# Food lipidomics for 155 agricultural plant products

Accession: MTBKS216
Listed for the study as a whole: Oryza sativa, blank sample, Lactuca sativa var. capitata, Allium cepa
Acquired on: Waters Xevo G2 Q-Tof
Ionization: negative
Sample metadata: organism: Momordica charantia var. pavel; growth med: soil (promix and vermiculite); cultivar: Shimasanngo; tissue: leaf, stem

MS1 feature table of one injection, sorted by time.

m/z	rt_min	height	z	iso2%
928.640	4.82	6.1e2	-	-
898.674	4.82	4.9e2	-	-
1009.548	4.82	4.1e2	-	-
588.510	4.82	3.8e2	-	-
804.581	4.85	5.9e2	-	-
806.606	4.86	5.2e2	-	-
801.535	4.86	3.1e2	-	-
900.672	4.86	2.6e2	-	-
801.553	4.87	3.6e2	-	-
571.467	4.87	7.7e2	1	-
969.523	4.87	5.2e2	-	-
844.599	4.87	4.2e2	-	-
914.601	4.87	3.5e2	-	-
101.935	4.87	2.6e2	-	-
107.026	4.87	2.2e2	-	-
134.033	4.87	2.1e2	-	-
661.497	4.88	2.9e2	-	-
812.547	4.88	2.5e2	-	-
817.558	4.88	2.3e2	-	-
820.569	4.88	3.2e2	-	-
691.434	4.88	3.1e2	-	-
873.598	4.89	5.1e2	-	-
130.039	4.89	3.0e2	-	-
802.556	4.89	7.1e2	-	-
744.557	4.89	4.2e2	-	-
672.455	4.89	2.3e2	-	-
821.564	4.90	2.0e2	-	-
671.464	4.90	6.3e2	-	-
862.633	4.90	3.9e2	-	-
846.586	4.90	3.0e2	-	-
815.591	4.90	3.0e2	-	-
858.614	4.90	5.8e2	-	-
806.593	4.90	5.7e2	-	-
927.618	4.90	3.8e2	1	-
818.568	4.91	3.2e2	-	-
757.600	4.91	2.6e2	-	-
859.604	4.91	2.4e2	-	-
441.430	4.91	2.1e2	-	-
847.578	4.91	4.3e2	-	-
745.563	4.91	3.5e2	-	-
805.593	4.91	2.6e2	-	-
954.507	4.92	6.5e2	-	-
142.883	4.92	4.1e2	-	-
827.590	4.92	3.0e2	-	-
123.058	4.92	2.4e2	-	-
121.047	4.92	2.0e2	-	-
760.614	4.92	7.1e2	-	-
195.814	4.92	6.6e2	-	-
199.807	4.92	2.6e2	-	-
430.627	4.92	2.4e2	-	-
949.555	4.92	2.2e2	-	-
831.587	4.92	5.4e2	-	-
1021.507	4.93	2.0e2	-	-
734.606	4.94	7.0e2	1	36
451.352	4.94	5.9e2	-	-
925.477	4.94	4.3e2	-	-
988.526	4.94	2.9e2	-	-
798.633	4.94	2.1e2	-	-
844.650	4.96	7.7e2	-	-
926.497	4.96	5.9e2	1	-
949.538	4.96	4.2e2	1	-
1003.524	4.96	2.0e2	-	-
1049.491	4.97	6.1e2	1	65
1004.509	4.97	4.9e2	-	-
973.555	4.97	3.6e2	-	-
999.532	4.98	7.2e2	-	-
195.811	4.98	5.4e2	-	-
974.526	4.98	5.2e2	-	-
989.517	4.98	3.4e2	-	-
955.532	4.98	2.9e2	-	-
691.421	4.98	2.7e2	-	-
684.587	4.98	2.3e2	-	-
873.586	4.98	2.2e2	-	-
381.372	4.98	2.1e2	-	-
485.285	4.98	3.2e2	-	-
684.571	4.98	2.6e2	-	-
797.626	4.98	2.6e2	-	-
695.458	4.99	4.1e2	-	-
974.706	5.00	6.3e2	1	-
950.669	5.00	3.8e2	-	-
701.572	5.00	3.7e2	-	-
101.932	5.00	2.4e2	-	-
768.558	5.00	6.7e2	-	-
790.623	5.00	6.7e2	-	-
828.569	5.00	6.1e2	-	-
860.630	5.00	5.4e2	-	-
801.541	5.00	3.8e2	-	-
672.472	5.00	3.7e2	-	-
850.596	5.00	2.3e2	-	-
870.617	5.00	2.0e2	-	-
1000.526	5.01	5.5e2	-	-
532.447	5.01	5.1e2	-	-
822.568	5.01	4.5e2	-	-
1009.528	5.01	4.3e2	-	-
1013.541	5.01	2.8e2	-	-
901.573	5.01	2.0e2	-	-
958.620	5.01	2.0e2	-	-
1011.553	5.01	4.0e2	-	-
1112.484	5.01	3.9e2	-	-
144.882	5.01	3.8e2	-	-
829.591	5.01	3.5e2	-	-
826.550	5.01	3.1e2	-	-
713.506	5.01	2.0e2	-	-
693.450	5.02	4.8e2	-	-
299.207	5.02	3.1e2	-	-
943.633	5.02	6.6e2	-	-
439.409	5.02	5.0e2	-	-
670.466	5.02	3.1e2	-	-
1015.519	5.02	2.8e2	-	-
1012.571	5.03	7.5e2	-	-
844.623	5.03	3.8e2	-	-
941.524	5.03	2.1e2	-	-
992.535	5.03	2.0e2	-	-
974.509	5.03	2.7e2	-	-
888.671	5.03	2.6e2	-	-
782.577	5.04	7.2e2	-	-
695.472	5.04	6.2e2	1	-
846.595	5.04	4.6e2	-	-
545.471	5.04	2.9e2	-	-
1100.697	5.04	2.3e2	-	-
828.567	5.04	7.6e2	-	-
843.592	5.04	4.7e2	-	-
134.894	5.04	2.8e2	-	-
1006.503	5.04	2.7e2	-	-
805.573	5.04	2.2e2	-	-
462.401	5.04	4.4e2	-	-
672.465	5.04	3.6e2	-	-
1099.717	5.04	2.9e2	-	-
1008.531	5.04	2.6e2	-	-
998.700	5.04	2.6e2	-	-
913.695	5.05	3.9e2	1	-
873.635	5.05	3.8e2	-	-
853.616	5.05	2.6e2	-	-
783.571	5.05	2.2e2	-	-
947.597	5.05	2.1e2	-	-
801.544	5.05	4.8e2	-	-
159.977	5.05	3.4e2	-	-
535.440	5.05	2.9e2	-	-
942.660	5.05	2.7e2	-	-
828.576	5.06	5.6e2	-	-
1011.568	5.06	4.6e2	-	-
822.577	5.06	4.3e2	-	-
944.637	5.06	3.6e2	-	-
830.675	5.06	2.7e2	-	-
783.587	5.06	2.1e2	-	-
533.433	5.06	7.4e2	-	-
831.586	5.06	2.5e2	-	-
669.450	5.07	7.3e2	-	-
802.549	5.07	5.8e2	-	-
671.458	5.07	4.4e2	-	-
1000.522	5.07	4.3e2	-	-
845.579	5.07	2.8e2	-	-
1016.527	5.07	2.3e2	-	-
1008.511	5.07	4.6e2	-	-
945.499	5.07	4.6e2	-	-
802.562	5.07	3.3e2	-	-
1012.546	5.07	4.4e2	-	-
943.494	5.07	3.8e2	-	-
893.655	5.07	3.4e2	-	-
1005.475	5.07	3.4e2	-	-
123.057	5.07	2.9e2	-	-
823.575	5.07	2.8e2	-	-
916.688	5.07	2.1e2	-	-
761.625	5.08	7.6e2	1	-
996.553	5.08	3.4e2	-	-
822.519	5.08	2.7e2	-	-
983.519	5.08	2.5e2	-	-
989.515	5.08	2.5e2	-	-
107.027	5.08	2.4e2	-	-
1014.512	5.08	5.5e2	-	-
944.501	5.08	4.0e2	-	-
144.881	5.08	3.8e2	-	-
504.413	5.09	6.4e2	-	-
1067.506	5.09	5.1e2	1	-
772.590	5.09	3.5e2	-	-
831.605	5.09	3.5e2	-	-
782.564	5.09	2.6e2	-	-
670.441	5.09	2.2e2	-	-
986.508	5.09	6.9e2	-	-
299.201	5.09	4.4e2	-	-
697.479	5.09	3.1e2	-	-
1009.512	5.09	2.0e2	-	-
988.516	5.10	4.7e2	-	-
867.643	5.10	3.3e2	-	-
134.033	5.10	2.7e2	-	-
663.391	5.10	2.2e2	-	-
1007.491	5.10	2.0e2	-	-
1022.483	5.10	3.6e2	-	-
995.543	5.10	3.5e2	-	-
1083.496	5.10	6.7e2	-	-
144.885	5.10	3.6e2	-	-
1021.517	5.11	4.1e2	-	-
805.572	5.11	3.2e2	-	-
160.844	5.11	3.7e2	-	-
199.807	5.11	3.7e2	-	-
124.052	5.11	3.0e2	-	-
1014.520	5.12	4.7e2	-	-
959.494	5.12	4.6e2	-	-
961.494	5.12	4.5e2	1	41
693.443	5.12	3.9e2	-	-
773.635	5.12	2.7e2	-	-
669.442	5.12	6.3e2	-	-
943.510	5.12	5.0e2	-	-
695.464	5.12	4.8e2	-	-
1021.485	5.12	3.9e2	-	-
801.551	5.12	2.5e2	-	-
770.581	5.12	5.5e2	-	-
828.572	5.12	4.4e2	-	-
1085.498	5.12	3.8e2	-	-
984.532	5.12	2.7e2	-	-
1112.480	5.12	2.4e2	-	-
106.043	5.12	2.1e2	-	-
671.464	5.13	6.3e2	-	-
1012.541	5.13	4.4e2	-	-
257.821	5.13	2.4e2	-	-
136.054	5.13	2.3e2	-	-
150.070	5.13	2.2e2	-	-
101.935	5.13	1.9e2	-	-
952.521	5.13	7.6e2	-	-
986.525	5.13	6.7e2	-	-
1084.511	5.13	6.0e2	-	-
857.622	5.13	2.8e2	-	-
180.842	5.14	6.8e2	-	-
983.534	5.14	6.3e2	-	-
1015.521	5.14	3.3e2	-	-
859.637	5.14	2.4e2	-	-
1016.504	5.14	2.4e2	-	-
843.595	5.14	5.7e2	-	-
790.632	5.14	3.4e2	-	-
804.583	5.14	3.2e2	-	-
833.619	5.14	3.2e2	-	-
1071.492	5.14	2.0e2	-	-
865.621	5.15	6.8e2	-	-
1022.494	5.15	4.2e2	-	-
824.555	5.15	3.1e2	-	-
831.590	5.15	2.9e2	-	-
697.482	5.15	2.6e2	-	-
148.054	5.15	2.4e2	-	-
806.606	5.15	2.3e2	-	-
1011.551	5.15	6.1e2	-	-
855.590	5.15	5.7e2	1	-
134.039	5.15	3.0e2	-	-
961.510	5.15	2.8e2	-	-
121.045	5.15	2.6e2	-	-
694.451	5.15	2.6e2	-	-
986.511	5.15	7.9e2	-	-
800.540	5.15	6.3e2	-	-
870.618	5.15	5.0e2	-	-
895.623	5.15	4.9e2	-	-
1000.525	5.15	3.7e2	-	-
299.202	5.15	3.2e2	-	-
902.569	5.16	4.2e2	-	-
828.586	5.16	3.9e2	-	-
691.438	5.16	3.8e2	-	-
973.544	5.16	5.8e2	-	-
1038.531	5.16	3.3e2	-	-
866.613	5.16	2.9e2	-	-
832.439	5.17	2.0e2	-	-
903.567	5.18	3.3e2	-	-
1076.726	5.21	7.2e2	-	-
197.811	5.21	6.8e2	-	-
199.803	5.21	5.7e2	-	-
134.897	5.21	5.1e2	-	-
255.822	5.21	3.9e2	-	-
1008.550	5.21	3.9e2	-	-
974.558	5.21	2.6e2	-	-
964.552	5.21	2.2e2	-	-
935.516	5.23	7.2e2	-	-
1056.558	5.23	5.4e2	-	-
1013.557	5.23	5.3e2	1	-
219.846	5.23	4.4e2	-	-
1061.571	5.23	3.3e2	-	-
1085.479	5.23	2.0e2	-	-
123.056	5.23	1.9e2	-	-
1079.408	5.26	7.8e2	1	-
1083.417	5.26	5.8e2	-	-
1074.576	5.26	3.8e2	-	-
1097.486	5.26	2.4e2	-	-
1026.562	5.26	2.4e2	-	-
322.721	5.26	2.2e2	-	-
940.940	5.28	6.4e2	-	-
1038.464	5.28	6.0e2	1	-
221.843	5.28	5.6e2	-	-
1072.383	5.28	4.1e2	-	-
941.740	5.28	3.3e2	-	-
142.882	5.28	2.8e2	-	-
1007.562	5.30	7.7e2	-	-
1000.564	5.30	6.8e2	1	-
1031.557	5.30	5.3e2	-	-
985.549	5.30	4.2e2	-	-
986.532	5.30	4.1e2	-	-
1009.544	5.30	3.0e2	-	-
798.594	5.30	2.9e2	-	-
1073.597	5.30	2.6e2	-	-
1005.536	5.32	7.6e2	1	-
1004.560	5.32	5.1e2	-	-
967.533	5.32	3.8e2	-	-
1011.590	5.32	3.0e2	-	-
1016.577	5.32	2.7e2	-	-
324.708	5.32	2.0e2	-	-
961.538	5.35	4.6e2	-	-
996.569	5.36	4.2e2	-	-
1011.565	5.36	3.7e2	-	-
995.589	5.38	5.0e2	1	-
898.627	5.38	3.6e2	-	-
804.652	5.40	5.5e2	-	-
692.577	5.40	3.6e2	-	-
840.585	5.41	7.1e2	-	-
690.577	5.41	6.1e2	-	-
864.662	5.42	5.4e2	-	-
830.611	5.42	3.2e2	-	-
127.050	5.42	2.2e2	-	-
672.475	5.42	2.1e2	-	-
863.647	5.44	7.8e2	-	-
841.573	5.44	4.8e2	-	-
952.512	5.44	3.6e2	-	-
987.668	5.44	3.6e2	-	-
921.646	5.44	3.2e2	-	-
637.602	5.44	3.2e2	-	-
914.676	5.44	3.1e2	-	-
827.691	5.44	3.0e2	-	-
669.449	5.44	6.6e2	-	-
923.644	5.44	5.8e2	-	-
897.621	5.44	4.9e2	-	-
867.637	5.44	4.1e2	-	-
322.714	5.44	3.6e2	-	-
715.614	5.44	3.0e2	-	-
721.613	5.44	2.6e2	-	-
894.644	5.44	2.4e2	-	-
696.608	5.45	3.1e2	-	-
908.689	5.45	2.4e2	-	-
909.674	5.45	4.5e2	-	-
1003.736	5.45	3.3e2	-	-
299.200	5.45	3.1e2	-	-
121.040	5.45	2.1e2	-	-
984.641	5.46	7.6e2	-	-
468.454	5.46	5.5e2	-	-
825.680	5.46	5.3e2	-	-
751.628	5.46	5.0e2	-	-
896.639	5.46	3.4e2	-	-
874.700	5.46	3.2e2	-	-
884.689	5.46	2.1e2	-	-
1011.734	5.47	7.1e2	-	-
714.614	5.47	6.2e2	-	-
766.624	5.47	5.8e2	-	-
938.666	5.47	3.9e2	-	-
136.053	5.47	2.8e2	-	-
696.467	5.47	2.4e2	-	-
671.464	5.48	5.3e2	-	-
977.722	5.48	3.9e2	1	-
1011.719	5.48	3.5e2	1	-
750.638	5.48	3.4e2	-	-
493.461	5.48	3.3e2	-	-
885.660	5.48	3.0e2	-	-
123.058	5.48	2.9e2	-	-
800.552	5.48	2.5e2	-	-
693.457	5.48	6.6e2	-	-
197.810	5.48	4.3e2	-	-
767.626	5.49	2.7e2	-	-
732.608	5.49	2.7e2	-	-
786.645	5.49	2.1e2	-	-
1049.734	5.50	5.2e2	-	-
432.626	5.50	2.4e2	-	-
966.573	5.50	2.0e2	-	-
1050.724	5.51	3.6e2	-	-
1001.728	5.51	2.3e2	-	-
409.405	5.52	3.9e2	-	-
941.731	5.52	3.7e2	-	-
896.656	5.53	4.1e2	-	-
841.572	5.53	4.1e2	-	-
942.714	5.53	2.2e2	-	-
982.553	5.54	4.1e2	-	-
694.453	5.54	2.0e2	-	-
134.039	5.55	3.2e2	-	-
800.545	5.55	3.0e2	-	-
107.024	5.55	2.7e2	-	-
1000.580	5.57	7.1e2	-	-
990.562	5.57	5.7e2	-	-
1011.567	5.57	5.0e2	-	-
1031.559	5.57	3.3e2	-	-
134.895	5.57	3.2e2	-	-
1035.576	5.57	2.3e2	-	-
200.856	5.57	2.3e2	-	-
144.924	5.57	2.2e2	-	-
987.557	5.59	7.5e2	-	-
1013.556	5.59	6.2e2	1	-
1032.559	5.59	5.1e2	1	-
1004.561	5.59	5.0e2	-	-
993.542	5.59	4.8e2	-	-
255.822	5.59	4.0e2	-	-
1001.553	5.59	3.9e2	-	-
1039.478	5.59	3.3e2	-	-
1009.568	5.59	3.1e2	-	-
1012.540	5.59	2.3e2	-	-
1006.542	5.61	5.9e2	1	-
1081.408	5.61	3.0e2	-	-
199.805	5.62	4.6e2	-	-
801.546	5.62	3.0e2	-	-
950.725	5.64	7.3e2	1	-
884.646	5.64	3.0e2	-	-
